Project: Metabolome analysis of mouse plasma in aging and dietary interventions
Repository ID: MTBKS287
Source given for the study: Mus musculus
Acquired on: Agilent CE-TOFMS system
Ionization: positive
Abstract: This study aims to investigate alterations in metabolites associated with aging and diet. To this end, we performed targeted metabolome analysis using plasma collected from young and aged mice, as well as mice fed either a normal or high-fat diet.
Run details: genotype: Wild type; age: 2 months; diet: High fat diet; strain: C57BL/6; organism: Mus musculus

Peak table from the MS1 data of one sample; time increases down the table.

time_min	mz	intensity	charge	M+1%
18.89	66.545	5.0e3	-	-
18.89	83.149	2.6e3	-	-
18.90	132.066	7.3e3	-	-
18.90	203.078	2.4e3	-	-
18.91	65.996	9.1e3	-	-
18.92	66.709	4.2e3	-	-
18.92	68.067	2.7e3	-	-
18.93	68.020	4.4e3	-	-
18.94	64.016	2.9e3	-	-
18.95	153.031	7.0e3	-	-
18.95	66.535	5.2e3	-	-
18.95	162.990	4.6e3	-	-
18.98	107.069	3.7e3	-	-
18.98	147.041	3.1e3	-	-
18.99	93.049	3.4e3	-	-
18.99	297.239	2.7e3	-	-
19.00	67.493	2.4e3	-	-
19.03	66.842	3.5e3	-	-
19.04	129.033	5.5e3	-	-
19.05	66.253	7.8e3	-	-
19.08	66.827	3.7e3	-	-
19.09	385.291	2.7e3	-	-
19.10	307.086	4.8e3	2	29
19.11	66.019	9.0e3	-	-
19.12	66.969	3.3e3	-	-
19.13	64.788	2.2e3	-	-
19.14	65.996	9.3e3	-	-
19.14	107.073	4.0e3	-	-
19.15	162.996	4.0e3	-	-
19.15	67.285	2.6e3	-	-
19.17	97.211	2.5e3	-	-
19.18	66.024	9.1e3	-	-
19.19	153.035	6.7e3	-	-
19.19	68.021	4.5e3	-	-
19.20	116.991	5.8e3	-	-
19.20	297.245	2.7e3	-	-
19.20	183.216	2.3e3	-	-
19.20	67.635	2.2e3	-	-
19.27	67.612	2.2e3	-	-
19.28	64.018	3.2e3	-	-
19.28	67.351	2.6e3	-	-
19.31	425.212	6.6e3	-	-
19.32	51.106	2.3e3	-	-
19.33	68.017	4.0e3	-	-
19.33	162.995	4.0e3	-	-
19.38	162.990	4.4e3	-	-
19.38	135.027	3.1e3	-	-
19.39	116.996	5.2e3	-	-
19.39	64.979	2.6e3	-	-
19.39	385.298	2.2e3	-	-
19.41	66.955	3.2e3	-	-
19.41	183.211	2.8e3	-	-
19.41	197.229	2.5e3	-	-
19.43	93.053	3.2e3	-	-
19.43	67.493	2.3e3	-	-
19.44	87.080	2.7e3	-	-
19.45	487.358	3.3e3	-	-
19.47	66.700	4.3e3	-	-
19.47	97.202	3.0e3	-	-
19.48	457.353	3.1e3	-	-
19.49	162.995	3.9e3	-	-
19.49	67.389	2.5e3	-	-
19.49	165.014	2.4e3	-	-
19.49	164.984	2.4e3	-	-
19.51	385.298	2.3e3	-	-
19.52	297.245	2.7e3	-	-
19.52	67.304	2.7e3	-	-
19.53	147.041	3.1e3	-	-
19.53	267.228	2.6e3	-	-
19.54	66.249	7.9e3	-	-
19.54	107.069	3.8e3	-	-
19.57	311.254	4.9e3	-	-
19.57	67.333	2.5e3	-	-
19.59	66.615	5.0e3	-	-
19.61	66.230	8.4e3	-	-
19.61	67.555	2.2e3	-	-
19.62	93.052	3.4e3	-	-
19.62	87.084	2.7e3	-	-
19.62	297.245	2.5e3	-	-
19.65	116.996	5.5e3	-	-
19.67	385.298	2.7e3	-	-
19.67	101.009	2.4e3	-	-
19.68	75.081	6.2e3	-	-
19.68	162.990	4.9e3	-	-
19.68	66.728	4.1e3	-	-
19.69	65.986	9.4e3	-	-
19.70	67.021	3.2e3	-	-
19.70	297.239	2.7e3	-	-
19.70	67.295	2.7e3	-	-
19.73	67.228	3.0e3	-	-
19.74	129.029	5.9e3	-	-
19.74	66.408	5.9e3	-	-
19.74	147.047	3.1e3	-	-
19.77	97.216	2.4e3	-	-
19.78	66.249	7.8e3	-	-
19.78	68.998	6.0e3	-	-
19.78	64.016	3.2e3	-	-
19.78	51.106	2.4e3	-	-
19.79	147.041	3.3e3	-	-
19.81	87.080	2.8e3	-	-
19.82	64.932	2.4e3	-	-
19.83	162.995	4.8e3	-	-
19.84	66.540	5.2e3	-	-
19.87	66.230	8.0e3	-	-
19.87	107.072	3.8e3	-	-
19.89	153.031	6.9e3	-	-
19.89	183.215	2.5e3	-	-
19.90	162.991	4.4e3	-	-
19.90	267.234	2.3e3	-	-
19.91	164.985	2.3e3	-	-
19.93	64.979	2.5e3	-	-
19.95	66.658	4.3e3	-	-
19.95	107.069	3.4e3	-	-
19.95	385.291	2.5e3	-	-
19.99	66.512	5.2e3	-	-
20.00	165.014	2.6e3	-	-
20.00	267.234	2.4e3	-	-
20.01	107.072	3.4e3	-	-
20.04	66.230	8.4e3	-	-
20.04	297.239	2.7e3	-	-
20.04	83.149	2.6e3	-	-
20.05	153.031	6.5e3	-	-
20.05	311.254	4.9e3	-	-
20.05	421.354	2.9e3	1	23
20.05	97.216	2.6e3	-	-
20.10	116.996	5.7e3	-	-
20.11	66.954	3.2e3	-	-
20.13	51.105	2.3e3	-	-
20.14	66.029	8.7e3	-	-
20.14	297.245	2.8e3	-	-
20.15	66.667	4.4e3	-	-
20.15	74.136	2.2e3	-	-
20.17	66.254	8.4e3	-	-
20.18	68.020	4.3e3	-	-
20.18	67.026	3.3e3	-	-
20.19	66.841	3.6e3	-	-
20.20	66.324	6.9e3	-	-
20.21	67.484	2.3e3	-	-
20.23	107.073	3.3e3	-	-
20.23	67.380	2.4e3	-	-
20.25	385.298	2.2e3	-	-
20.28	66.371	6.4e3	-	-
20.28	66.974	3.3e3	-	-
20.28	67.323	2.6e3	-	-
20.29	162.991	4.6e3	-	-
20.29	429.319	2.5e3	-	-
20.29	111.995	2.2e3	-	-
20.31	164.984	2.3e3	-	-
20.32	153.031	7.0e3	-	-
20.33	66.230	8.9e3	-	-
20.34	153.035	7.1e3	-	-
20.34	69.000	5.1e3	-	-
20.34	162.995	4.3e3	-	-
20.35	203.078	2.3e3	-	-
20.38	223.110	2.2e3	-	-
20.39	66.662	4.5e3	-	-
20.40	67.200	3.1e3	-	-
20.40	297.239	2.9e3	-	-
20.40	165.021	2.4e3	-	-
20.43	65.977	9.1e3	-	-
20.43	68.072	2.5e3	-	-
20.44	66.686	4.3e3	-	-
20.44	276.120	2.8e3	-	-
20.45	147.042	3.6e3	-	-
20.45	165.014	2.3e3	-	-
20.47	66.615	4.6e3	-	-
20.48	311.260	4.6e3	-	-
20.51	153.031	6.4e3	-	-
20.51	64.923	2.4e3	-	-
20.52	68.020	4.0e3	-	-
20.52	107.072	3.8e3	-	-
20.54	66.019	8.9e3	-	-
20.54	162.990	3.8e3	-	-
20.57	66.493	5.4e3	-	-
20.59	66.230	8.3e3	-	-
20.59	68.071	2.5e3	-	-
20.60	425.219	7.0e3	-	-
20.60	93.052	3.3e3	-	-
20.60	51.106	2.3e3	-	-
20.62	66.898	3.6e3	-	-
20.62	182.038	3.1e3	-	-
20.62	84.962	3.0e3	-	-
20.63	66.973	3.4e3	-	-
20.64	87.080	2.6e3	-	-
20.65	66.550	4.8e3	-	-
20.65	66.587	4.6e3	-	-
20.67	68.022	4.2e3	-	-
20.67	297.245	2.7e3	-	-
20.68	183.216	2.3e3	-	-
20.70	116.996	5.8e3	-	-
20.70	97.171	5.8e3	-	-
20.71	311.254	4.8e3	-	-
20.71	162.995	3.7e3	-	-
20.73	66.540	5.0e3	-	-
20.73	64.998	2.8e3	-	-
20.74	377.329	3.3e3	-	-
20.75	93.049	3.3e3	-	-
20.75	67.436	2.4e3	-	-
20.78	153.035	6.8e3	-	-
20.78	162.991	4.7e3	-	-
20.78	66.954	3.3e3	-	-
20.78	182.033	3.2e3	-	-
20.78	67.209	3.0e3	-	-
20.78	84.959	2.8e3	-	-
20.79	165.014	2.6e3	-	-
20.79	68.072	2.5e3	-	-
20.80	65.986	8.9e3	-	-
20.81	147.041	3.3e3	-	-
20.82	66.375	6.1e3	-	-
20.82	68.017	3.9e3	-	-
20.82	182.038	3.0e3	-	-
20.83	267.229	2.2e3	-	-
20.84	93.053	2.9e3	-	-
20.85	125.039	3.1e3	-	-
20.87	116.991	6.3e3	-	-
20.88	67.313	2.5e3	-	-
20.89	66.399	6.0e3	-	-
20.89	67.276	2.7e3	-	-
20.89	67.489	2.3e3	-	-
20.90	84.962	3.1e3	-	-
20.91	66.780	3.9e3	-	-
20.92	67.021	3.4e3	-	-
20.92	83.149	2.6e3	-	-
20.94	107.072	3.7e3	-	-
20.94	74.136	2.2e3	-	-
20.95	197.229	2.5e3	-	-
20.97	66.832	3.6e3	-	-
20.97	87.080	2.8e3	-	-
20.98	66.277	7.2e3	-	-
20.98	69.000	5.1e3	-	-
20.98	64.018	3.3e3	-	-
20.99	66.672	4.3e3	-	-
20.99	67.389	2.4e3	-	-
21.00	425.212	6.6e3	-	-
21.00	147.044	3.4e3	-	-
21.00	64.975	2.5e3	-	-
21.01	66.019	8.9e3	-	-
21.01	68.019	3.9e3	-	-
21.01	64.914	2.4e3	-	-
21.02	153.031	6.8e3	-	-
21.03	147.046	3.1e3	-	-
21.03	267.228	2.4e3	-	-
21.05	425.220	7.1e3	-	-
21.08	162.995	3.9e3	-	-
21.08	66.964	3.4e3	-	-
21.09	66.592	4.7e3	-	-
21.10	83.149	2.4e3	-	-
21.13	68.997	5.5e3	-	-
21.13	68.068	2.6e3	-	-
21.14	68.071	2.6e3	-	-
21.18	66.470	5.5e3	-	-
21.18	67.512	2.4e3	-	-
21.19	197.224	2.5e3	-	-
21.21	51.106	2.3e3	-	-
21.23	183.211	2.5e3	-	-
21.23	267.229	2.5e3	-	-
21.25	425.213	6.2e3	-	-
21.25	93.053	3.2e3	-	-
21.27	66.024	9.1e3	-	-
21.27	147.046	3.2e3	-	-
21.29	67.002	3.1e3	-	-
21.30	107.073	3.2e3	-	-
21.31	68.022	4.5e3	-	-
21.31	64.016	3.2e3	-	-
21.32	66.409	5.6e3	-	-
21.32	116.996	5.1e3	-	-
21.32	107.069	3.8e3	-	-
21.32	164.984	2.5e3	-	-
21.33	182.038	3.0e3	-	-
21.35	153.035	6.7e3	-	-
21.35	66.681	4.2e3	-	-
21.35	64.914	2.3e3	-	-
21.37	65.996	9.0e3	-	-
21.37	66.029	8.7e3	-	-
21.37	67.597	2.3e3	-	-
21.38	125.039	2.6e3	-	-
21.39	66.230	8.2e3	-	-
21.39	68.016	3.7e3	-	-
21.40	425.219	6.9e3	-	-
21.41	147.041	3.1e3	-	-
21.41	83.149	2.6e3	-	-
21.41	67.399	2.4e3	-	-
21.45	66.964	3.5e3	-	-
21.45	267.228	2.4e3	-	-
21.49	135.027	3.6e3	-	-
21.50	153.031	7.8e3	-	-
21.50	162.990	5.4e3	-	-
21.50	84.961	3.4e3	-	-
21.50	203.078	2.6e3	-	-
21.51	425.212	6.4e3	-	-
21.54	147.041	3.1e3	-	-
21.54	84.073	2.2e3	-	-
21.57	66.770	3.8e3	-	-
21.58	425.220	6.9e3	-	-
21.59	66.841	3.7e3	-	-
21.63	67.427	2.3e3	-	-
21.64	107.072	3.7e3	-	-
21.64	183.211	2.5e3	-	-
21.65	116.996	5.6e3	-	-
21.67	425.213	7.2e3	-	-
21.68	66.450	5.6e3	-	-
21.68	66.710	4.3e3	-	-
21.68	83.149	2.6e3	-	-
21.69	487.358	3.1e3	-	-
21.69	67.493	2.4e3	-	-
21.70	68.022	4.6e3	-	-
21.70	385.291	2.8e3	-	-
21.71	66.028	8.4e3	-	-
21.71	93.051	3.5e3	-	-
21.72	267.234	2.2e3	-	-
21.74	153.035	6.9e3	-	-
21.74	68.017	3.9e3	-	-
21.75	195.024	2.3e3	-	-
21.77	116.991	6.0e3	-	-
21.77	165.014	2.6e3	-	-
21.77	111.991	2.3e3	-	-
21.79	67.398	2.5e3	-	-
21.80	129.029	5.2e3	-	-
21.80	267.228	2.6e3	-	-
21.81	66.315	6.9e3	-	-
21.82	297.245	2.5e3	-	-
21.83	66.775	3.9e3	-	-
21.84	66.611	4.5e3	-	-
21.84	125.039	3.2e3	-	-
21.84	83.149	2.6e3	-	-
21.85	182.033	3.4e3	-	-
21.90	162.995	4.0e3	-	-
21.90	67.209	3.0e3	-	-
21.91	116.996	5.4e3	-	-
21.91	182.038	3.0e3	-	-
21.94	97.211	2.4e3	-	-
21.97	66.484	5.3e3	-	-
21.97	107.069	3.7e3	-	-
21.98	69.000	5.2e3	-	-
22.00	162.995	3.4e3	-	-
22.01	68.996	5.8e3	-	-
22.01	66.879	3.5e3	-	-
22.01	297.245	2.4e3	-	-
22.03	67.550	2.3e3	-	-
22.04	93.050	3.6e3	-	-
22.05	64.980	2.9e3	-	-
22.05	64.840	2.3e3	-	-
22.05	223.110	2.2e3	-	-
22.07	67.030	3.2e3	-	-
22.07	68.068	2.7e3	-	-
22.07	64.812	2.3e3	-	-
22.08	67.002	3.2e3	-	-
22.08	182.038	3.1e3	-	-
22.09	153.035	6.7e3	-	-
22.09	297.239	2.7e3	-	-
22.09	267.235	2.2e3	-	-
22.10	182.033	3.2e3	-	-
22.10	84.962	2.9e3	-	-
22.10	385.291	2.7e3	-	-
22.13	68.019	4.0e3	-	-
22.13	67.021	3.2e3	-	-
22.13	197.229	2.4e3	-	-
22.14	297.245	2.4e3	-	-
22.19	66.230	8.2e3	-	-
22.23	153.035	6.2e3	-	-
22.23	135.027	3.1e3	-	-
22.24	93.020	7.3e3	-	-
22.24	116.996	5.5e3	-	-
22.25	65.963	9.3e3	-	-
22.29	385.291	2.4e3	-	-
22.31	67.460	2.5e3	-	-
22.32	68.998	5.6e3	-	-
22.32	66.738	4.1e3	-	-
22.33	182.038	2.9e3	-	-
22.37	97.171	4.3e3	-	-
22.37	97.202	2.9e3	-	-
22.38	66.314	6.9e3	-	-
22.41	68.072	2.7e3	-	-
22.41	297.245	2.4e3	-	-
22.42	165.014	2.5e3	-	-
22.43	425.219	6.9e3	-	-
22.44	66.230	8.1e3	-	-
22.44	183.215	2.5e3	-	-
22.45	66.620	4.6e3	-	-
22.45	107.069	4.0e3	-	-
22.45	67.011	3.2e3	-	-
22.45	267.235	2.7e3	-	-
22.47	66.526	5.4e3	-	-
22.47	66.549	5.0e3	-	-
22.47	183.211	2.4e3	-	-
22.49	83.149	2.7e3	-	-
22.50	66.653	4.5e3	-	-
22.51	68.019	4.2e3	-	-
22.52	66.282	7.1e3	-	-
22.54	66.691	4.2e3	-	-
22.54	66.950	3.5e3	-	-
22.54	67.498	2.2e3	-	-
22.55	67.025	3.3e3	-	-
22.57	51.105	2.3e3	-	-
22.58	107.073	3.8e3	-	-
22.59	67.351	2.5e3	-	-
22.60	84.959	2.7e3	-	-
22.61	66.469	5.7e3	-	-
22.61	97.215	2.6e3	-	-
22.61	67.323	2.6e3	-	-
